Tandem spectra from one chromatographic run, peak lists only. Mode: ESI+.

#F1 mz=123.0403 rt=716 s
56.965, 100%
68.012, 5%
70.013, 27%
71.011, 3%
79.018, 73%
80.017, 3%
81.070, 4%
82.014, 7%
82.023, 4%
88.024, 12%
91.028, 7%
100.025, 29%
118.035, 9%
123.041, 5%

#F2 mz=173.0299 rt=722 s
60.987, 8%
78.998, 8%
80.993, 8%
90.904, 6%
97.008, 13%
99.004, 49%
104.009, 6%
122.019, 100%
132.004, 19%
145.035, 10%
150.014, 80%
173.030, 11%

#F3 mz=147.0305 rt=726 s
60.987, 15%
64.928, 20%
78.998, 12%
97.008, 19%
99.004, 4%
122.019, 5%
123.964, 20%
124.015, 100%
142.025, 10%
147.031, 15%

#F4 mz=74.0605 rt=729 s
51.015, 1%
56.050, 15%
57.034, 3%
59.004, 1%
66.977, 1%
74.061, 100%

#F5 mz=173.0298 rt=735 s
60.987, 8%
78.998, 8%
80.993, 8%
90.904, 4%
97.008, 11%
99.004, 46%
104.009, 6%
122.019, 100%
132.004, 18%
145.035, 8%
150.014, 79%
173.030, 13%

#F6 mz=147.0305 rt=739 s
60.987, 11%
64.928, 22%
78.998, 11%
97.008, 20%
122.019, 6%
123.965, 24%
124.015, 100%
142.025, 12%
147.031, 16%

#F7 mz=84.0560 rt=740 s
56.050, 100%
84.056, 87%

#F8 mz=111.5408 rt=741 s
56.965, 16%
59.931, 5%
60.045, 4%
70.066, 7%
77.017, 4%
79.018, 5%
79.997, 3%
88.005, 19%
88.024, 3%
89.002, 100%
91.006, 7%
97.010, 5%
98.008, 21%
100.011, 6%
100.014, 5%

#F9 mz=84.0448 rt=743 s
56.050, 21%
57.034, 1%
68.997, 1%
72.017, 1%
84.045, 100%

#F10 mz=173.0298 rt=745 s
60.987, 7%
78.998, 9%
80.993, 6%
90.904, 5%
97.008, 15%
99.004, 48%
104.009, 5%
122.019, 100%
132.004, 17%
145.035, 10%
150.014, 79%
173.030, 14%

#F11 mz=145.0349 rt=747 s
60.987, 13%
62.930, 67%
75.027, 5%
78.998, 17%
93.037, 7%
97.008, 32%
99.004, 5%
103.956, 7%
104.009, 3%
120.024, 4%
121.966, 74%
122.019, 100%
145.035, 15%

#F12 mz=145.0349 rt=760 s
60.987, 12%
62.930, 96%
75.027, 8%
78.998, 19%
93.037, 11%
97.008, 39%
99.004, 5%
103.956, 8%
120.024, 5%
121.966, 98%
122.019, 100%
145.035, 14%

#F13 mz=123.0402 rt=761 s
56.965, 100%
59.007, 4%
70.013, 27%
79.018, 68%
80.050, 3%
81.070, 3%
82.014, 5%
88.024, 8%
91.028, 8%
95.050, 3%
100.025, 23%
118.035, 8%
123.041, 4%

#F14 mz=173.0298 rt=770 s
60.987, 7%
78.998, 9%
80.993, 8%
90.904, 7%
97.008, 15%
99.004, 45%
104.009, 5%
122.019, 100%
132.004, 16%
145.035, 10%
150.014, 75%
173.030, 12%

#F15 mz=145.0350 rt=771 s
60.987, 9%
62.930, 100%
75.027, 5%
78.998, 15%
93.037, 15%
97.008, 29%
103.956, 7%
120.024, 4%
121.966, 97%
122.019, 74%
145.035, 13%

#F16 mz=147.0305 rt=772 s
55.055, 4%
56.058, 5%
60.987, 14%
64.928, 43%
78.998, 13%
97.008, 18%
105.954, 4%
122.019, 5%
123.964, 42%
124.015, 100%
142.025, 10%
147.031, 15%

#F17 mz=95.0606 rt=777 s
63.023, 23%
72.028, 100%
81.034, 4%

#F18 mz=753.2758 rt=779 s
67.055, 4%
86.097, 9%
94.066, 4%
98.985, 4%
125.000, 8%
150.055, 7%
184.073, 14%
207.092, 5%
221.107, 4%
223.086, 5%
225.102, 4%
235.086, 7%
237.102, 6%
249.102, 8%
277.098, 4%
311.140, 4%
314.128, 5%
326.129, 5%
337.118, 6%
340.144, 4%
342.123, 4%
472.187, 9%
490.199, 5%
545.218, 4%
549.249, 4%
577.244, 13%
605.239, 8%
637.265, 100%

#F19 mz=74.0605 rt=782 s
56.050, 18%
57.034, 3%
59.021, 1%
74.061, 100%

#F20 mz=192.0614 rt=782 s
68.943, 7%
68.983, 18%
82.014, 14%
86.993, 33%
100.025, 50%
105.004, 33%
110.009, 11%
118.035, 11%
123.040, 6%
123.964, 4%
128.019, 100%
141.959, 3%
146.030, 16%
151.035, 23%

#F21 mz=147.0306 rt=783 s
55.055, 4%
56.058, 8%
60.987, 14%
61.011, 5%
64.928, 54%
78.998, 12%
83.069, 4%
91.055, 5%
97.008, 19%
99.004, 3%
105.954, 6%
106.005, 3%
119.086, 4%
122.019, 5%
123.965, 48%
124.015, 100%
142.025, 11%
147.031, 16%

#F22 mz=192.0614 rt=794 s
68.943, 10%
68.983, 16%
82.014, 15%
86.993, 34%
100.025, 42%
105.004, 30%
110.009, 11%
118.035, 11%
119.049, 3%
123.014, 5%
123.041, 6%
123.965, 4%
128.019, 100%
146.030, 16%
151.035, 19%

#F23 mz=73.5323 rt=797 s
54.840, 14%
55.429, 12%
55.803, 12%
56.050, 100%
56.207, 13%
57.606, 11%
59.458, 13%
62.276, 15%
69.389, 14%
70.471, 12%
70.801, 13%
71.638, 12%

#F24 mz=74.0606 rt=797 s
56.050, 23%
57.034, 3%
74.061, 100%

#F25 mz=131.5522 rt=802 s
56.965, 6%
57.935, 3%
61.011, 4%
78.999, 8%
79.018, 8%
88.005, 100%
97.010, 14%
111.021, 9%
115.964, 40%
116.972, 12%

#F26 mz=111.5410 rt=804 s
56.965, 11%
59.931, 10%
70.066, 10%
77.017, 6%
80.035, 3%
88.005, 25%
89.002, 100%
91.006, 8%
97.010, 7%
98.008, 25%
100.012, 8%
100.014, 13%
100.957, 3%

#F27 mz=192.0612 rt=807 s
68.943, 11%
68.983, 21%
82.014, 16%
86.993, 28%
100.025, 38%
105.004, 29%
110.009, 12%
118.035, 11%
123.040, 4%
128.019, 100%
146.030, 19%
151.035, 24%

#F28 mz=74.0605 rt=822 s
56.050, 24%
57.034, 2%
74.061, 100%

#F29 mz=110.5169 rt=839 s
56.965, 17%
57.935, 5%
59.931, 4%
62.949, 4%
68.050, 4%
69.995, 3%
70.066, 43%
75.108, 3%
76.996, 4%
79.997, 4%
88.005, 53%
89.002, 100%
91.006, 21%
91.009, 3%
94.066, 4%
95.061, 3%
97.010, 8%
98.008, 18%
100.012, 10%
100.014, 9%
102.957, 6%

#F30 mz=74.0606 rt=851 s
56.050, 30%
57.034, 2%
74.061, 100%

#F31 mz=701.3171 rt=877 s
86.097, 23%
125.000, 17%
184.073, 45%
195.092, 19%
196.100, 25%
197.107, 18%
207.091, 20%
209.107, 26%
210.115, 31%
210.127, 20%
211.123, 25%
221.107, 25%
223.087, 13%
223.123, 29%
225.102, 16%
225.138, 38%
226.146, 30%
235.123, 19%
237.138, 30%
239.118, 27%
253.133, 100%
254.141, 35%
265.133, 12%
268.157, 35%
269.165, 38%
297.159, 76%
637.266, 22%
669.291, 37%

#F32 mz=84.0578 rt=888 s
56.050, 100%
57.054, 46%

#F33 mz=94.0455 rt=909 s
62.024, 24%
71.030, 100%
80.035, 4%
82.014, 4%

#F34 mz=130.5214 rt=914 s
59.061, 4%
67.935, 58%
72.081, 13%
76.002, 23%
77.999, 13%
82.006, 4%
82.053, 10%
85.007, 100%
85.076, 4%
85.946, 5%
87.004, 17%
88.048, 4%
104.943, 4%
108.023, 32%
110.020, 5%
113.964, 9%
126.972, 33%
128.951, 6%

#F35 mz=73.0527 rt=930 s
54.034, 6%
56.050, 65%
56.058, 17%
58.029, 100%
60.635, 6%
67.249, 6%
67.718, 8%
73.053, 85%

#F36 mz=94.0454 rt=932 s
52.019, 4%
62.024, 21%
71.030, 100%
80.035, 5%
82.014, 3%
94.046, 5%

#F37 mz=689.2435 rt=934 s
383.113, 12%
384.120, 14%
385.127, 9%
397.129, 18%
398.137, 26%
399.144, 25%
400.149, 12%
411.145, 13%
412.152, 23%
413.160, 28%
414.168, 9%
427.141, 9%
427.176, 25%
428.160, 9%
428.182, 10%
441.156, 8%
442.163, 8%
455.171, 19%
483.166, 14%
527.156, 10%
539.192, 8%
543.224, 10%
571.218, 100%
601.228, 8%
602.236, 30%
629.224, 64%
630.227, 40%
657.218, 15%

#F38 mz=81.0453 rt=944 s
53.998, 13%
54.035, 100%
79.055, 4%
81.045, 83%

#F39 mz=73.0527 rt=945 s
55.042, 3%
56.050, 63%
58.029, 100%
73.053, 99%

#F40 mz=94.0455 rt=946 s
52.019, 8%
53.027, 5%
62.024, 26%
71.030, 100%
80.035, 6%
82.014, 3%
94.045, 10%

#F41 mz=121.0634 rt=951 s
54.034, 4%
81.045, 100%
106.040, 4%
121.064, 37%

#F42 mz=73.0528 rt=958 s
55.030, 4%
56.050, 64%
58.029, 100%
73.053, 70%

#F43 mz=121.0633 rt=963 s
80.038, 3%
81.045, 100%
94.066, 4%
106.040, 4%
121.064, 39%

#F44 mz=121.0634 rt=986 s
80.050, 3%
81.045, 100%
94.066, 4%
106.040, 4%
121.064, 38%

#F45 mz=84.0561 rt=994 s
56.050, 100%
57.054, 84%

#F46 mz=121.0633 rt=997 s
54.034, 4%
80.037, 4%
80.050, 4%
81.045, 100%
94.053, 3%
94.066, 4%
106.040, 5%
121.064, 47%

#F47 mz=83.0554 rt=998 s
56.050, 100%
57.053, 100%

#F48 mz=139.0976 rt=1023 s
54.035, 10%
55.055, 15%
56.050, 29%
57.045, 13%
68.050, 10%
69.045, 11%
70.066, 30%
72.081, 15%
80.050, 11%
81.045, 24%
81.058, 10%
82.066, 9%
83.061, 17%
94.066, 11%
95.061, 17%
96.056, 22%
96.081, 31%
97.064, 24%
97.076, 44%
98.072, 23%
98.080, 8%
110.072, 13%
111.092, 12%
112.087, 15%
122.071, 43%
122.097, 12%
124.051, 9%
139.098, 100%

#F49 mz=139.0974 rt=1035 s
54.035, 12%
55.055, 14%
56.050, 30%
57.045, 18%
68.050, 13%
69.045, 12%
70.066, 29%
72.081, 18%
80.050, 14%
81.045, 18%
83.061, 18%
94.066, 14%
95.061, 21%
96.056, 22%
96.081, 32%
97.064, 29%
97.076, 42%
98.072, 22%
98.080, 9%
98.097, 9%
110.072, 11%
111.092, 13%
112.087, 15%
122.071, 46%
122.079, 9%
122.097, 16%
124.051, 12%
139.098, 100%

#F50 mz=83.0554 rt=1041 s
56.050, 71%
57.054, 100%

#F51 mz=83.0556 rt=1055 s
56.050, 76%
57.053, 100%

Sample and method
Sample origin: Arabidopsis thaliana
Acquired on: Q Exactive
Sample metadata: time: 6 h after wounding; extract: methanol-water (1:1); genotype: wild type (Col); method: C18 reverse phase, positive ESI, Q Exactive; setting: ambient light; material: leaves; treatment: wounding
Study: Athaliana WT mutant 0-6h positive mode
Accession: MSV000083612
